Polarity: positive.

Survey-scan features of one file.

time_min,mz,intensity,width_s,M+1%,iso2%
8.08,485.305,5.1e0,3,-,-
8.08,131.977,3.0e0,4,-,-
8.09,201.018,8.1e0,3,-,-
8.10,243.873,6.1e0,3,-,-
8.10,208.946,6.1e0,4,-,-
8.11,112.962,2.0e1,4,-,-
8.11,141.000,7.1e0,8,-,-
8.13,154.997,1.9e1,4,-,-
8.13,112.521,9.3e0,4,-,-
8.13,101.505,6.1e0,5,-,-
8.13,145.962,3.8e0,4,-,-
8.13,184.986,1.9e1,4,-,-
8.13,169.978,1.6e1,4,-,-
8.15,100.509,1.3e1,3,-,-
8.16,145.968,4.1e0,3,-,-
8.17,112.957,9.1e0,7,-,-
8.18,153.986,7.1e0,4,-,-
8.18,171.140,3.0e0,4,-,-
8.19,110.020,3.1e1,12,-,-
8.19,139.025,6.1e0,5,-,-
8.20,114.977,9.5e0,6,-,-
8.20,100.014,7.1e0,5,-,-
8.20,126.955,5.1e0,4,-,-
8.21,159.972,1.6e1,7,-,-
8.21,101.077,5.1e0,5,-,-
8.22,145.934,2.1e1,7,-,-
8.22,154.992,1.9e1,3,-,-
8.24,165.988,8.1e0,5,-,-
8.24,125.972,5.1e0,4,-,-
8.27,241.893,1.2e1,4,-,-
8.27,110.962,2.0e0,6,-,-
8.28,193.158,7.1e0,5,-,-
8.28,146.978,6.1e0,3,-,-
8.28,440.838,2.0e0,4,-,-
8.29,110.018,3.0e1,6,-,-
8.29,169.984,1.8e1,8,-,-
8.30,109.105,2.0e0,5,-,-
8.30,155.978,6.1e0,6,-,-
8.30,153.012,3.0e0,4,-,-
8.31,158.005,1.8e1,5,-,-
8.31,115.973,1.7e1,6,-,-
8.31,130.013,9.1e0,7,-,-
8.32,159.967,1.7e1,4,-,-
8.33,111.523,1.6e1,11,-,-
8.33,155.105,4.1e0,5,-,-
8.35,260.883,4.1e0,4,-,-
8.35,102.034,8.1e0,5,-,-
8.35,101.067,4.4e0,5,-,-
8.35,199.184,3.0e0,3,-,-
8.35,273.182,3.0e0,6,-,-
8.37,154.995,2.2e1,7,-,-
8.38,113.014,7.1e0,7,-,-
8.38,125.966,4.1e0,5,-,-
8.41,241.887,1.2e1,4,-,-
8.42,100.016,7.8e0,4,-,-
8.42,236.946,6.1e0,5,-,-
8.43,114.974,1.2e1,9,-,-
8.44,111.988,2.3e1,7,-,-
8.44,102.129,5.1e0,6,-,-
8.44,408.793,2.0e0,4,-,-
8.45,113.017,1.0e1,2,-,-
8.46,153.004,4.1e0,5,-,-
8.46,129.952,3.0e0,5,-,-
8.46,112.521,9.1e0,10,-,-
8.46,117.933,5.1e0,4,-,-
8.46,101.510,3.0e0,5,-,-
8.46,130.058,2.0e0,4,-,-
8.47,100.511,1.8e1,10,-,-
8.47,153.978,6.1e0,7,-,-
8.48,110.019,2.5e1,11,-,-
8.49,111.985,2.2e1,7,-,-
8.49,109.971,4.1e0,5,-,-
8.51,139.992,2.0e1,4,-,-
8.51,117.960,1.2e1,6,-,-
8.51,124.962,6.1e0,5,-,-
8.51,101.079,4.1e0,4,-,-
8.52,157.042,4.1e0,3,-,-
8.52,547.321,3.0e0,5,-,-
8.52,157.086,2.0e0,5,-,-
8.53,126.960,8.1e0,10,-,-
8.54,169.981,2.1e1,10,-,-
8.54,153.983,9.1e0,3,-,-
8.54,110.522,7.3e0,2,-,-
8.54,125.993,5.1e0,4,-,-
8.54,151.990,3.0e0,2,-,-
8.54,138.985,3.0e0,4,-,-
8.55,144.985,3.0e0,3,-,-
8.56,274.872,5.1e0,3,-,-
8.56,101.065,3.0e0,3,-,-
8.57,143.963,1.6e1,2,-,-
8.57,112.959,1.3e1,4,-,-
8.60,169.985,1.4e1,6,-,-
8.61,113.016,1.1e1,7,-,-
8.62,176.978,7.1e0,4,-,-
8.63,142.987,3.0e0,6,-,-
8.64,139.991,2.2e1,6,-,-
8.64,115.966,2.1e1,10,-,-
8.64,154.998,1.6e1,3,-,-
8.67,171.996,1.9e1,5,-,-
8.67,159.973,1.5e1,4,-,-
